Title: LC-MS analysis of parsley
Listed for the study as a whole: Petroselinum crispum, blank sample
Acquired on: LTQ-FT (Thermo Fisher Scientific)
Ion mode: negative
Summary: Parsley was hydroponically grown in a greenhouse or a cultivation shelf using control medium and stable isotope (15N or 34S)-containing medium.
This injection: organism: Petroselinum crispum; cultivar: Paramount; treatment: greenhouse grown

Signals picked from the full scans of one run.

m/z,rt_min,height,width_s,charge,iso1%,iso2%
471.1720,29.15,2.4e4,18,-,-,-
507.1720,29.15,1.9e4,23,1,21,-
443.1770,29.19,3.1e4,18,1,14,-
397.1716,29.19,1.8e4,45,1,19,-
439.1457,29.27,3.5e4,18,1,19,-
347.0984,29.27,3.5e4,15,1,11,-
301.0931,29.27,2.9e4,15,1,11,-
346.1144,29.31,2.3e4,18,1,13,-
391.1610,29.40,5.6e4,18,1,14,-
513.2189,29.57,3.2e4,18,1,21,-
441.1614,29.57,2.1e4,18,1,20,-
395.1559,29.57,1.8e4,18,1,14,-
599.1615,29.61,3.2e4,15,1,29,-
463.1093,29.65,3.5e4,15,1,18,-
455.1771,29.77,5.0e4,45,1,20,-
409.1353,29.81,7.7e4,15,-,-,-
407.1560,29.86,6.7e4,15,1,15,-
768.1633,29.86,5.1e4,40,1,32,-
361.1507,29.86,2.6e4,8,1,14,-
661.2345,29.90,1.9e4,15,1,29,-
345.0828,29.98,9.5e4,17,1,12,-
599.1616,29.98,7.5e4,12,1,27,-
380.1563,29.98,7.2e4,27,1,13,-
323.1350,29.98,1.9e4,32,1,15,-
341.1455,30.10,6.3e4,17,1,12,-
449.2029,30.10,5.4e4,12,1,17,-
433.1353,30.10,4.7e4,15,1,17,-
405.1404,30.10,3.3e4,47,1,22,-
479.1407,30.10,3.1e4,15,1,18,-
541.2137,30.18,7.1e4,52,1,22,3
521.1876,30.18,3.3e4,37,1,26,-
495.2083,30.18,2.9e4,32,1,21,-
353.1454,30.23,5.4e4,17,1,15,-
399.1509,30.23,4.9e4,15,1,16,-
379.1612,30.27,2.1e4,48,1,21,-
387.1329,30.27,1.8e4,12,1,18,-
363.1660,30.31,3.4e4,10,-,-,-
351.1298,30.39,9.5e4,32,1,13,2
561.1858,30.39,5.6e4,24,-,-,-
355.1071,30.47,2.7e4,34,1,17,-
537.1827,30.47,1.8e4,34,1,24,-
381.1769,30.51,3.6e4,15,1,15,-
715.3031,30.55,3.7e4,27,1,32,17
877.3555,30.59,3.6e4,12,1,32,9
473.1879,30.59,2.4e4,27,1,23,-
481.1931,30.59,2.3e4,19,1,25,-
673.2928,30.63,8.5e4,17,1,32,5
945.3085,30.63,2.1e4,15,1,36,-
709.2929,30.63,1.9e4,12,1,38,-
719.2805,30.63,1.9e4,22,1,38,-
1159.4680,30.67,2.8e4,12,1,57,-
399.1333,30.67,2.3e4,22,1,17,15
809.3117,30.67,2.2e4,12,1,30,-
537.0970,30.67,1.8e4,17,-,-,-
582.2772,30.71,7.7e4,17,1,28,3
445.1387,30.71,5.8e4,17,1,18,-
831.2587,30.71,3.5e4,12,1,43,14
787.2330,30.71,2.3e4,14,1,34,-
511.2037,30.79,2.5e4,14,1,23,-
445.1929,30.83,7.9e4,14,1,18,-
371.1562,30.83,3.8e4,16,1,17,-
377.1456,30.83,1.9e4,18,-,-,-
495.2085,30.87,6.5e4,16,1,20,-
895.3080,30.87,2.8e4,23,1,49,-
714.3190,30.87,2.4e4,14,1,34,-
682.2931,30.87,2.3e4,14,1,30,-
309.1193,30.91,5.9e4,58,1,14,-
927.3351,30.91,4.6e4,21,1,52,10
741.2453,30.94,8.6e4,26,1,25,-
783.2557,30.98,7.7e4,14,1,28,8
218.1038,30.98,3.9e4,23,1,10,-
593.1726,30.98,3.0e4,23,1,30,-
1159.3219,30.98,2.7e4,14,1,43,23
711.2352,31.02,7.5e4,14,1,28,6
315.0724,31.02,7.3e4,16,1,13,-
881.2923,31.02,2.2e4,14,1,39,-
679.2457,31.02,1.9e4,21,-,-,-
337.1506,31.06,2.8e4,26,1,22,-
501.2192,31.06,1.8e4,30,1,25,-
449.1667,31.10,2.0e4,28,1,32,-
507.2086,31.21,4.9e4,17,1,21,-
341.0914,31.21,4.3e4,28,1,13,-
279.1088,31.25,5.0e4,28,1,11,-
363.1662,31.25,4.4e4,14,-,-,-
469.1929,31.25,3.2e4,16,1,23,-
523.2034,31.29,5.2e4,52,1,27,-
643.2820,31.29,2.1e4,28,1,31,-
755.2605,31.29,1.8e4,12,1,27,-
525.2192,31.33,4.8e4,21,1,30,-
951.2972,31.37,5.8e4,14,1,45,-
825.3389,31.37,3.0e4,14,1,46,11
363.1662,31.41,8.6e4,12,1,16,-
773.3442,31.41,2.1e4,14,1,42,-
693.2607,31.45,4.0e4,12,1,28,-
391.1248,31.45,2.6e4,14,1,14,-
963.2968,31.49,2.3e4,26,1,42,19
817.2427,31.49,2.0e4,21,1,40,-
407.1561,31.49,1.9e4,26,1,17,-
533.1514,31.53,7.4e4,17,1,26,-
487.1460,31.53,2.5e4,31,1,21,-
